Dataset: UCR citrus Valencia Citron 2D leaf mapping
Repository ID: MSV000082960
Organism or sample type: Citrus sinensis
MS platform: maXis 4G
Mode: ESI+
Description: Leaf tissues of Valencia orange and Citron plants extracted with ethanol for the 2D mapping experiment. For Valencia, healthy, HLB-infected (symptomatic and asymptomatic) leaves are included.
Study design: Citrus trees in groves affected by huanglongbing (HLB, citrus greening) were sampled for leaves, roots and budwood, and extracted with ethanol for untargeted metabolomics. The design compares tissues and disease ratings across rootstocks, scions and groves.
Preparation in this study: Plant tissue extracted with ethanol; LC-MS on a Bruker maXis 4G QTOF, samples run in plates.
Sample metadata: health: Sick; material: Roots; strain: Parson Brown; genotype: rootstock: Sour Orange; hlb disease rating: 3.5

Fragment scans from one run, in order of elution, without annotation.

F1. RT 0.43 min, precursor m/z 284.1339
126.947	10
145.046	46
152.051	27
163.058	100
167.973	10
177.002	12
180.079	10
209.953	12
226.981	16
262.042	12
263.052	11
264.931	21
267.107	26
270.924	10

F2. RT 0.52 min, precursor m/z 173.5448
124.989	6
128.021	14
128.070	8
130.103	8
133.039	8
133.976	9
145.046	7
150.016	18
161.024	8
162.036	38
163.040	11
170.015	7
170.995	6
171.040	100

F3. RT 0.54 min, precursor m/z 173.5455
98.014	5
115.004	5
119.016	4
127.041	4
128.026	14
137.026	4
142.984	7
144.980	4
150.010	6
151.034	4
159.001	4
161.013	5
162.035	30
171.042	100

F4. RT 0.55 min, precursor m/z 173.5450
122.978	5
131.930	5
136.982	5
143.002	5
150.005	7
152.028	4
161.030	4
162.033	26
171.042	100

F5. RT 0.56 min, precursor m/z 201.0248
113.959	14
130.979	10
137.032	13
140.958	8
149.017	16
153.031	11
156.023	22
162.035	15
171.043	100
171.990	12
176.982	11
184.062	10
185.044	8
194.998	13

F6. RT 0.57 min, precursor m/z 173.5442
149.998	4
162.036	23
170.042	4
171.042	100

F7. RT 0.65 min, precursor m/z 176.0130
88.954	32
106.996	40
116.003	44
129.045	28
133.980	43
134.940	37
136.920	21
138.950	33
152.951	31
156.962	58
157.999	49
166.001	31
176.016	100

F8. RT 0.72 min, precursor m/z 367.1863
140.068	13
160.075	39
243.932	13
248.940	8
249.844	10
270.872	8
307.847	12
308.386	8
316.891	17
323.868	8
336.864	12
347.007	12
365.104	13
367.191	100

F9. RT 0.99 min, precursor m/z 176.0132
106.992	31
116.978	39
130.005	42
146.996	32
149.968	19
156.963	56
157.982	53
158.001	54
158.973	100
166.985	39
172.966	42
176.017	81

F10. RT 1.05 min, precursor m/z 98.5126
87.004	69
87.037	100
95.994	78
96.009	92

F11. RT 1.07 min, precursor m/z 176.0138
96.994	15
106.964	10
106.993	30
124.990	14
125.007	54
138.934	13
147.027	12
152.953	17
156.962	37
157.964	21
158.002	100
165.055	23
176.016	61

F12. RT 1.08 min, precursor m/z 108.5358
87.003	71
96.010	100
99.012	71
105.009	66

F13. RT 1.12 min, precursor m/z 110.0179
87.004	100
96.010	62
97.030	27
99.014	56
103.015	18
110.018	18

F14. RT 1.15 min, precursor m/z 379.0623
169.030	13
189.092	12
233.028	48
237.150	10
284.932	18
296.054	11
299.941	17
310.074	10
313.159	11
321.380	13
341.061	10
352.036	11
376.773	12
379.059	100

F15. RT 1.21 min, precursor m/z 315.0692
105.035	100
106.034	15
123.043	13
145.050	9
147.025	17
149.057	20
242.961	9
252.029	8
266.954	8
270.073	8
297.056	17
312.939	10
313.168	8
315.071	18

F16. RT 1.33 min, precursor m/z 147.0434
79.053	8
118.062	41
119.051	62
130.012	14
142.023	7
147.042	100

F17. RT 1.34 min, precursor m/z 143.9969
84.961	23
93.072	22
102.968	19
118.069	18
121.997	26
122.019	100
126.988	17
129.040	10
139.844	23
140.029	11
143.994	32

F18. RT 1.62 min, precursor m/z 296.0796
98.974	6
146.021	6
149.010	5
163.040	100
164.042	10
201.007	7
219.018	15
237.029	8
255.014	7
264.058	16
273.065	88
285.070	5
291.037	8
294.067	6

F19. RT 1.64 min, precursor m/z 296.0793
105.032	64
110.979	20
123.043	26
136.085	16
161.014	19
163.040	100
164.045	26
192.044	13
251.059	16
255.054	16
264.048	16
273.062	43
274.077	17
278.909	18

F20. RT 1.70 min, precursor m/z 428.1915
99.049	12
121.064	24
133.050	10
152.109	25
207.061	9
229.102	11
257.002	7
265.065	7
278.146	9
295.085	8
346.124	8
352.053	7
388.039	8
428.192	100

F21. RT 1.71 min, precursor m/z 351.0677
83.045	8
131.051	7
172.039	7
177.068	9
190.107	10
193.049	8
203.065	7
205.926	8
210.996	7
262.171	10
333.089	10
349.142	30
349.285	8
351.068	100

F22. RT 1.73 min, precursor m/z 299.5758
85.029	23
110.977	22
133.027	16
161.015	12
165.922	15
179.026	17
185.016	12
193.050	100
200.986	25
237.029	26
269.038	14
279.023	18
279.063	71
280.070	21

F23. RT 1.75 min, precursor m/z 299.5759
83.050	14
98.976	13
153.063	15
178.027	21
182.986	12
189.010	15
193.049	100
206.030	13
219.018	15
237.030	21
270.064	30
279.064	79
280.068	19
288.070	20

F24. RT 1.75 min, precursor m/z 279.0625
85.030	42
110.974	18
146.991	14
165.008	22
177.059	21
193.050	46
201.012	14
213.929	15
219.008	13
234.041	14
236.940	28
237.029	28
270.054	14
279.064	100

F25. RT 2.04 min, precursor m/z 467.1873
121.109	2
161.135	4
176.071	3
191.104	2
228.923	2
230.125	2
243.981	2
245.058	4
289.052	36
290.057	5
306.940	3
361.005	2
412.045	2
467.188	100

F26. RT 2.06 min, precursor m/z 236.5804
149.021	27
159.045	13
170.075	15
177.054	100
185.054	14
187.039	15
195.066	14
207.057	14
212.965	27
215.063	13
219.059	36
229.045	24
234.048	16
234.950	25

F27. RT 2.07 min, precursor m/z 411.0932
85.029	13
87.009	5
127.036	5
145.052	5
163.038	100
164.040	18
211.060	4
249.075	5
253.075	5
355.276	5
362.887	5
370.885	5
409.106	14
411.097	23

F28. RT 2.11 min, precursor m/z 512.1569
175.040	11
187.043	8
229.053	6
229.087	100
230.090	11
391.140	17
512.156	6

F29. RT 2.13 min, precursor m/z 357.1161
109.098	56
131.083	54
159.029	56
189.989	73
193.051	100
207.136	52
212.917	52
249.046	69
288.125	90
313.123	54
318.936	62
336.394	88
355.202	54
355.248	52

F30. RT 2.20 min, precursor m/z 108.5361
77.999	34
87.005	100
96.004	23
96.064	32
97.009	25
100.025	28
